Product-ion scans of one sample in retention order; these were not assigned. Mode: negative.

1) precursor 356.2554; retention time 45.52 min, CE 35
130.0736 100
225.1404 78
312.3604 51
243.2044 3
197.2391 2
239.1252 2

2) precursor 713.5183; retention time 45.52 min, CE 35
356.3008 100
695.4925 49
694.6735 27
669.4133 23
668.4775 17
683.5375 10
696.4601 7
682.5857 6
598.4321 6
651.2747 6
704.4703 5
582.3762 4
677.4330 4
703.7684 4
613.3674 3
554.1364 3
610.3990 3
670.4238 3
597.8148 3
312.2988 2
698.6277 2
691.0225 2

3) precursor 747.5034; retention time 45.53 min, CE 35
729.2823 100
738.0828 22
390.3146 21
703.4350 15
702.4930 13
728.4445 13
632.3899 7
717.4706 7
356.3131 6
716.6501 6
631.4022 5
730.4601 5
618.4247 4
649.2286 4
725.1965 4
715.9201 4
706.9771 4
685.2711 3
616.5162 3
714.9162 2
619.4888 2
405.3976 2

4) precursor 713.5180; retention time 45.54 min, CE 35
356.3203 100
695.5590 31
669.4628 11
683.4674 9
694.5689 7
682.6985 6
704.2283 6
598.1643 5
668.6171 5
691.9874 3
696.5318 3
554.3657 3
684.5772 3
312.3005 3
698.7642 2
704.9233 2

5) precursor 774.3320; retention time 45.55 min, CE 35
756.3494 100
730.5178 82
757.3806 75
731.4877 39
517.3267 17
388.2964 13
518.4432 9
389.2951 7
643.2620 5
367.1007 4
499.2534 4
744.2859 4
516.5965 4
738.3776 3
712.4795 3
599.4127 3
713.5473 3
627.4142 3
534.2942 3
349.2449 3
646.4262 2
739.4362 2

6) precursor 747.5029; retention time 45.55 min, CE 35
729.4808 100
728.8564 94
737.8841 43
703.4668 41
390.3312 27
702.4953 16
631.2684 13
716.5701 13
632.4200 13
730.4109 12
714.7069 8
717.5159 8
738.7307 7
633.3606 6
618.4640 5
724.6542 5
649.4544 5
715.7863 5
600.2698 4
725.4306 4
648.4424 4
619.2769 4

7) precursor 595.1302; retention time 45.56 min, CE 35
372.0981 100
371.0665 77
398.1136 37
397.1024 22
578.2051 21
579.2770 19
328.1471 11
355.2308 9
197.0781 9
389.2057 8
327.2332 8
390.2402 8
224.0888 6
567.4105 6
466.2247 6
373.0965 6
299.2882 6
553.2863 5
399.2040 5
265.0348 5
552.3995 4
172.9671 4

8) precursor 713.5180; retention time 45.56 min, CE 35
356.3005 100
696.4785 47
670.4962 14
684.4608 12
357.3737 11
695.6370 11
704.8129 10
633.5586 9
683.5049 7
627.4053 6
669.5842 5
583.3134 4
705.5283 4
225.1716 3
697.5253 3
652.4636 3
599.3126 3
678.5502 2
576.3587 2
640.7399 2

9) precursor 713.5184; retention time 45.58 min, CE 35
356.3102 100
695.5251 39
694.7327 19
669.5703 15
668.6566 12
682.5721 10
683.4893 10
704.0828 7
554.2427 6
598.3795 5
613.3018 4
651.3688 3
312.3801 3
691.2474 3
696.5121 3
680.5545 2
681.7440 2

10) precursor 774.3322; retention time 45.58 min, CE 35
756.3705 100
757.4108 61
730.5128 52
517.3848 21
731.4976 20
388.2803 16
518.3505 6
367.2428 5
499.2964 4
389.3710 4
516.2872 4
712.5319 4
643.3461 3
645.5269 3
738.4008 3
627.3177 2
534.5007 2
349.2344 2
500.3443 2
238.1238 2

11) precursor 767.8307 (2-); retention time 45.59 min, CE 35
736.8146 100
727.8597 66
749.4765 65
745.8644 53
723.4519 29
652.2999 19
750.4825 16
737.5750 15
728.5445 8
593.0860 7
731.3710 6
934.3619 5
757.8554 5
540.3862 4
334.2621 4
638.4362 4
554.1303 4
354.4480 4
740.8820 4
522.4159 4
510.4141 4
582.9922 3

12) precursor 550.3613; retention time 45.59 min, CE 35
435.3953 100
242.1811 7
280.2967 4
324.1724 3
506.4442 3
278.2585 2
322.2266 2

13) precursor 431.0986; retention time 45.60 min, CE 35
268.0666 100
269.1717 94
311.0753 10
400.2922 6
300.2052 5
341.0967 3
283.0997 3
241.2071 2
172.0216 2

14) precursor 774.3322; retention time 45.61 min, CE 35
757.3688 100
756.4075 91
730.5391 57
731.4716 27
517.3312 16
388.3752 14
518.3516 10
389.3014 8
516.3294 5
367.1459 5
499.2608 4
713.4745 4
643.2108 4
628.3165 4
349.2077 4
644.2759 4
739.4258 3
275.0906 3
645.4366 3
627.3555 3
738.3629 2
743.9335 2

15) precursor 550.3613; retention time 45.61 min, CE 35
435.4242 100
242.1747 7
280.2440 4
324.3170 3
278.3192 3
322.2460 2
391.4412 2

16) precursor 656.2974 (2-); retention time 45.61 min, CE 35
611.4568 100
637.3896 16
625.3008 9
341.4308 6
647.0115 6
633.4686 5
635.0671 5
638.4995 4
530.2505 4
487.8593 3
612.3190 3
524.3109 3
356.1732 3
411.5208 3
607.6460 3
323.3337 3
629.4822 3
550.4927 3
553.8419 2
554.5762 2
539.3696 2
603.1054 2

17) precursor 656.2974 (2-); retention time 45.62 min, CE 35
612.3962 100
638.3578 96
633.4557 65
613.3897 57
639.4191 25
594.5247 20
626.7349 15
541.4785 14
595.3919 11
625.9716 10
647.6042 10
542.4092 10
1105.6111 9
576.3682 8
526.2587 7
508.3530 6
414.4200 6
620.4041 6
371.2919 5
634.7591 5
621.3174 5
604.2792 5

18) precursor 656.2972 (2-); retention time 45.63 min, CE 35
633.4040 100
612.5193 77
638.4521 59
541.5153 18
611.4630 18
625.4477 16
637.5624 10
626.4085 10
634.3513 10
604.1142 7
1105.5374 7
639.2513 6
492.6213 5
621.3967 5
559.7007 4
414.3132 4
528.3954 4
483.1660 4
581.3629 4
976.6077 4
525.1622 4
313.2100 4

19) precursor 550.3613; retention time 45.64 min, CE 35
435.3542 100
242.2243 8
280.2587 5
324.3489 4
209.0535 3
506.4803 2
322.2578 2
278.2742 2

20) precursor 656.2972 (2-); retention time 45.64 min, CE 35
633.3665 100
612.3817 9
638.4177 8
613.3442 7
1105.6039 4
639.4268 3

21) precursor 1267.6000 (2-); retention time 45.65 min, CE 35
925.5327 100
907.4072 49
1249.5461 43
1205.5928 38
835.4802 34
1105.5769 32
1043.5212 30
881.4825 22
587.3525 19
673.4906 17
763.5019 15
749.5443 14
1248.8015 11
1235.9565 10
849.5333 7
1087.5409 7
1236.7317 7
943.6296 7
605.4216 7
541.4180 7
767.6038 6
899.3076 5

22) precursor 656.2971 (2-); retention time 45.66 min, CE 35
611.4352 100
638.3676 67
612.4053 58
637.3609 43
541.5366 14
594.4416 12
634.8174 12
647.1068 8
625.8370 7
426.5375 6
525.3811 6
341.4525 5
576.2903 5
526.4078 5
413.3785 5
613.0256 4
554.4636 4
633.4312 4
428.9481 4
578.5106 4
574.9277 4
632.1901 3

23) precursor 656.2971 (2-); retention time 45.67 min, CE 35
633.3547 100
1105.5815 3

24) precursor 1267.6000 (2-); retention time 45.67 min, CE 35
925.5197 100
1205.5916 54
907.4259 43
1043.5226 41
835.4900 36
1249.5491 35
1105.6790 34
881.5635 23
673.5256 20
749.4764 20
763.4043 19
587.4320 19
1248.9105 17
719.5768 14
943.5068 9
767.4554 7
541.5548 7
605.4775 7
1087.6699 6
1223.6255 6
455.4933 5
453.4480 5

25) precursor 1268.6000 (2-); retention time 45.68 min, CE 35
925.5452 100
907.4136 57
1249.4763 56
1205.5699 46
1043.5275 43
835.5149 37
926.5345 32
1206.6399 28
1105.5183 28
1106.5354 27
1250.4854 24
1044.6578 23
749.5023 22
881.4861 22
908.4036 20
1943.6471 19
673.4753 17
763.5392 15
605.3956 14
541.5580 12
767.5501 12
587.3976 12

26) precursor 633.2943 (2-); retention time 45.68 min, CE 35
552.4307 100
1105.5200 85
1106.6290 39
973.5640 15
615.3245 12
589.4062 9
442.2251 6
907.3728 5
1088.4880 5
614.3890 4
1087.4781 4
509.2472 3
603.3819 3
925.5751 3
602.4470 3
974.5159 2
610.3932 2
926.5523 2

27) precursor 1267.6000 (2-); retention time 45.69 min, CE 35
925.5442 100
907.3674 49
1249.5563 49
1205.5511 41
1043.6406 34
835.5349 34
1105.6326 29
881.5454 23
673.4568 21
749.5299 20
763.4741 14
605.4341 13
587.5087 10
767.6100 10
1087.6351 9
719.5208 8
1248.3143 7
943.5205 6
1061.5593 5
631.3525 4
899.4568 4
849.3917 4

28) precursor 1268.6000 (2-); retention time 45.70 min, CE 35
925.5233 100
1249.4534 61
1998.7424 57
907.4283 49
926.5480 42
835.5200 38
1205.4583 35
1105.5251 34
1043.4874 30
1206.5806 29
1250.5660 28
881.5000 25
673.5183 25
587.5773 17
1044.5997 17
749.4727 17
908.5117 15
763.3527 14
1106.5964 11
1061.4507 10
541.4640 10
764.5583 10

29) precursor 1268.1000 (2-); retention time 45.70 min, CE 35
925.4906 100
1249.5424 68
907.3807 50
1205.5359 49
835.5087 40
1043.4525 39
1105.5669 31
881.5093 28
673.4728 27
763.4583 16
1997.4181 16
587.4680 15
1250.6008 13
749.5161 13
1044.5421 10
926.4233 10
719.5509 9
908.3344 9
605.3774 9
943.5992 9
767.5044 9
1206.6296 7

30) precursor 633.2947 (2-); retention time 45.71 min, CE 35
552.4575 100
1105.5049 90
1106.5249 35
615.4144 14
973.5671 12
1087.5388 9
589.4539 5
974.6218 5
442.1899 5
907.3554 4
614.5284 4
925.5428 3
543.6221 3
486.4196 3
926.5849 2
517.4849 2

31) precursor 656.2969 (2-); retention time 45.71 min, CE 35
633.7945 100
613.4177 20
639.4113 13
638.5602 11
612.3672 11
627.6083 3
509.3129 2

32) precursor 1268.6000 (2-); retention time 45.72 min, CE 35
925.5096 100
907.4635 57
1249.4866 50
1205.5825 48
835.4446 43
1043.4277 41
926.6255 37
1105.5748 31
1250.5354 27
673.4942 26
1206.5850 25
749.5660 21
836.5740 20
881.4388 20
763.5117 19
587.5448 19
908.4824 19
1106.6160 19
1044.5155 17
767.4965 8
882.5564 8
605.5768 8

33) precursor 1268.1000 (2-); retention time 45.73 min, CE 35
925.4827 100
1205.6323 69
1249.4707 68
907.4333 56
1043.5037 39
1105.5331 37
749.5616 32
881.5555 30
835.5639 28
673.5698 24
587.4483 23
763.5731 22
1106.4865 16
926.6353 13
605.6108 11
943.5533 11
719.6050 11
908.5553 9
1206.6057 9
767.5856 8
764.6399 8
1087.4600 7

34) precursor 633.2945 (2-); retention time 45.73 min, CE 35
1105.5632 100
552.4627 87
1106.5126 40
615.3327 11
973.5607 10
442.2369 6
1087.6553 5
614.3419 4
486.4593 4
907.5378 4
974.5047 4
925.5192 4
589.2812 3
543.4488 2

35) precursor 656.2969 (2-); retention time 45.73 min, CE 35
633.8923 100
613.5009 30
639.4249 21
638.4518 13
612.3903 13
509.3757 3
626.5141 3
594.5665 3
569.2735 2

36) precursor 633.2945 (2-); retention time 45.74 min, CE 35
552.5317 100
1105.5808 84
1106.5485 36
973.5283 12
615.3734 10
1107.6798 9
974.5266 6
1087.4802 6
616.3986 5
907.5186 5
553.4686 5
442.2734 5
925.5410 4
589.4341 4
1088.6360 3
603.4500 3
543.4982 2

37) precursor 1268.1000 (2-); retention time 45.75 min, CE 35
925.4712 100
1205.5162 62
835.4618 39
1249.5183 38
907.5105 38
1043.5183 37
1105.5332 36
749.5715 27
926.6266 18
673.5679 17
881.5391 15
587.4165 14
763.4956 14
605.6078 12
1206.4232 9
767.5732 9
719.5905 9
899.5131 8
1025.5657 7
541.6029 7
1106.5632 7
1250.4362 7

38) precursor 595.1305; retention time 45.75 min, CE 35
371.0532 100
397.1411 47
327.1516 14
576.4326 11
389.1556 10
577.2319 7
197.0843 6
559.3430 6
223.1225 5
265.0728 5
172.8678 5
291.1944 4
353.1306 4
190.9869 3

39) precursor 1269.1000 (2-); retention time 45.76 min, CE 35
925.4974 100
926.5686 98
1250.5244 83
1206.5450 57
908.4039 55
1205.4985 49
907.4147 49
835.4810 45
1249.5754 43
1106.5547 40
836.5402 38
1044.6060 33
1105.5317 31
1043.5284 31
881.5044 27
882.4796 25
749.5377 24
674.5255 19
764.4055 18
588.5156 17
673.4345 16
750.5276 15

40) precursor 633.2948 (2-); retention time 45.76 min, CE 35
552.5213 100
1105.5529 77
1106.5332 42
615.3227 13
973.6358 12
1107.6179 10
616.3186 6
442.2751 6
1087.5688 6
553.4351 6
974.6771 5
925.4330 5
1088.4639 5
907.5616 3
624.4042 2

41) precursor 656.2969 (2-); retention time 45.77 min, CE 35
633.7360 100
639.3867 14
613.4484 11
638.3824 7
612.4871 5
1106.5813 4

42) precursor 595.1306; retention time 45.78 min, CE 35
371.1414 100
397.1604 54
327.1024 14
389.1066 12
576.4015 10
577.2862 9
559.3720 8
265.2354 7
223.0947 7
197.1026 6
353.1179 6
550.9766 4
291.0959 4
173.0017 3
191.0779 3
532.7997 2
560.4119 2
415.2408 2

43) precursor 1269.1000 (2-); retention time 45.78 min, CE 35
1969.1497 100
925.4567 33
926.4645 33
1250.5142 27
908.4521 17
1044.5063 16
1206.5641 15
1106.5529 14
835.4642 13
836.6202 12
1249.4846 12
1205.5089 11
907.4170 11
1043.4822 10
673.3386 10
749.5797 8
1105.5250 8
750.6141 8
882.5155 7
764.4937 7
881.4340 7
674.3750 6

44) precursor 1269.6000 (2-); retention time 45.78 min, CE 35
926.4897 100
925.5339 66
1250.5872 49
908.4376 49
1206.5430 43
1106.5500 38
1251.5603 37
907.4857 36
836.5477 35
927.5414 33
1207.5941 31
1044.5714 30
1249.7671 28
1205.6970 25
1045.6460 21
835.4888 20
749.4289 18
1105.5251 16
673.4358 16
1043.5452 16
605.3731 16
882.5887 15

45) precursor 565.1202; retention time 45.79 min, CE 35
371.1102 100
367.1470 34
546.4985 13
547.3821 9
327.1042 8
520.4046 7
555.6207 6
389.1100 5
197.0558 5
173.0563 5
521.3013 4
191.0280 3
265.1561 3
534.3969 3
535.3447 3
261.1164 2
205.0834 2
435.4838 2

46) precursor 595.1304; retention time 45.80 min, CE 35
371.0855 100
397.0735 67
327.1779 18
389.1477 15
577.2787 14
576.3067 12
559.2285 10
197.0391 9
223.0668 7
265.1652 7
173.0454 5
353.1168 4
190.9264 4
550.4628 3
291.2095 3
551.5242 3
560.3228 2
532.8317 2

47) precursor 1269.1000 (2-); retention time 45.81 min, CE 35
1968.7894 100
926.5446 70
925.4707 45
1250.5103 38
1206.5364 32
907.4011 31
1044.5776 30
908.4469 28
836.4752 24
1106.5741 23
1105.5143 20
673.4492 17
835.5454 16
749.4870 16
1249.4768 16
1043.3807 15
882.5297 14
1205.6296 13
587.4795 12
588.4867 12
605.3329 10
763.4368 10

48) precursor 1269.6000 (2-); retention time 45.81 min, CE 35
926.4890 100
1250.5292 75
925.4928 69
1044.5514 59
908.3864 49
836.5111 49
1206.5702 47
907.4186 42
1106.5911 37
1207.5278 33
927.5450 32
835.4529 29
1251.5532 29
882.5999 27
1205.7306 26
674.5095 25
1105.6208 22
1249.5028 21
750.4920 20
1045.5669 20
673.5626 19
1107.6438 18

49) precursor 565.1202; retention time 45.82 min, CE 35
371.0583 100
367.1235 28
327.1118 12
546.5648 10
547.3985 9
197.0996 6
389.2020 6
172.9744 5
341.2087 4
534.4957 4
520.2785 3
323.2037 3
193.0927 3
265.1976 3
261.1647 2
521.3199 2
555.5405 2

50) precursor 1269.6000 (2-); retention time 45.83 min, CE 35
926.5266 100
1250.5693 63
1206.5607 62
925.5081 56
908.4937 46
907.4886 39
1044.5837 38
927.4915 31
836.5397 31
1251.5176 31
1106.5563 28
1107.6097 25
750.5155 25
1207.6917 25
1249.5470 23
1043.4224 21
909.5635 19
720.4858 18
881.5721 17
1045.5073 16
835.4562 15
673.4653 15

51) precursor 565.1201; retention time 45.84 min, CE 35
371.0379 100
367.1379 37
547.2571 22
327.1991 15
546.3104 13
520.3950 10
534.1788 9
389.2017 7
521.3144 7
172.9233 6
535.5549 5
265.1550 4
196.9752 4
193.0529 4
261.0999 4
341.1430 4
409.9230 3
484.6964 3
190.9906 3
555.1833 3
503.2957 3
529.3039 3

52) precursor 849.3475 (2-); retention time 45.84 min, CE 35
633.4512 100
1267.6124 97
269.1830 27
830.3295 24
804.4680 23
684.5660 23
831.3285 20
431.3159 19
811.5200 11
520.2122 8
805.3503 7
832.1031 7
818.0562 7
801.5490 6
812.4672 6
702.2729 6
1105.6061 6
717.7181 6
870.4884 5
818.7474 4
607.6109 4
591.1360 4

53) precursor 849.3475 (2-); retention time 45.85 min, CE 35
633.4568 100
1267.5844 71
831.7971 21
431.1769 18
269.1091 18
1268.6383 16
684.4234 14
811.5491 10
979.5383 7
840.9958 7
552.3066 4
1105.6221 3
268.0905 2

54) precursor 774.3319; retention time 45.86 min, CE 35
756.3312 100
517.2924 16
388.2566 12
516.3494 4
643.3542 4
712.4254 4
499.2970 3
367.1783 3
627.2430 3
645.3685 3
738.3893 2
349.1822 2
730.5167 2

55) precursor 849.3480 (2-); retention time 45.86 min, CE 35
830.4124 100
831.5390 50
633.3956 50
804.5183 44
818.6332 31
701.4279 27
1267.5658 27
805.4326 10
783.8330 9
473.6054 9
788.6217 8
688.6448 8
590.4687 8
268.9394 8
551.4379 7
689.7686 7
718.1126 7
760.5634 6
832.3850 6
589.5599 6
335.0429 6
552.2581 5

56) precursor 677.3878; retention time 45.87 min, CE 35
647.4563 100
659.4489 52
299.2390 8
546.3777 8
477.4333 6
329.2819 6
516.4688 5
311.2783 3
281.3481 3
658.3416 3
590.4714 3
633.5244 3
462.4216 2

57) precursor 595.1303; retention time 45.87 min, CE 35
371.0320 100
397.1621 85
577.1520 13
327.1515 13
389.1544 12
197.0529 7
223.0934 6
265.1485 5
578.2538 5
291.2287 4
353.1837 4
560.3344 4
398.1504 4
173.0160 4
552.4078 4
191.1111 3
551.3787 3
372.0406 3
565.1264 2
415.2313 2
480.4467 2

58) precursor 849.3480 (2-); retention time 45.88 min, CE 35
633.5600 100
1267.6071 66
1268.5508 23
269.0679 19
431.2458 17
831.8389 12
684.5241 9
811.5014 8
1105.6343 7
979.3943 5
552.4233 3
997.5380 3
268.0855 2

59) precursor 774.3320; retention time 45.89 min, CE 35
756.3365 100
517.3302 16
388.3556 13
367.2408 5
516.3566 4
643.2877 4
712.4779 4
499.4254 3
738.3360 3
645.4009 3
627.3856 3
730.5536 2

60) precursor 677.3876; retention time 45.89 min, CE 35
647.4362 100
659.3954 54
546.4547 11
299.2700 9
477.3525 7
329.3319 5
516.3904 4
281.2877 3
311.3347 3
462.3106 3

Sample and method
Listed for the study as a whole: food metagenome, blank sample
Acquired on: LTQ-FT (Thermo Fisher Scientific)
Sample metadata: organism: food metagenome; food: Natto
Project: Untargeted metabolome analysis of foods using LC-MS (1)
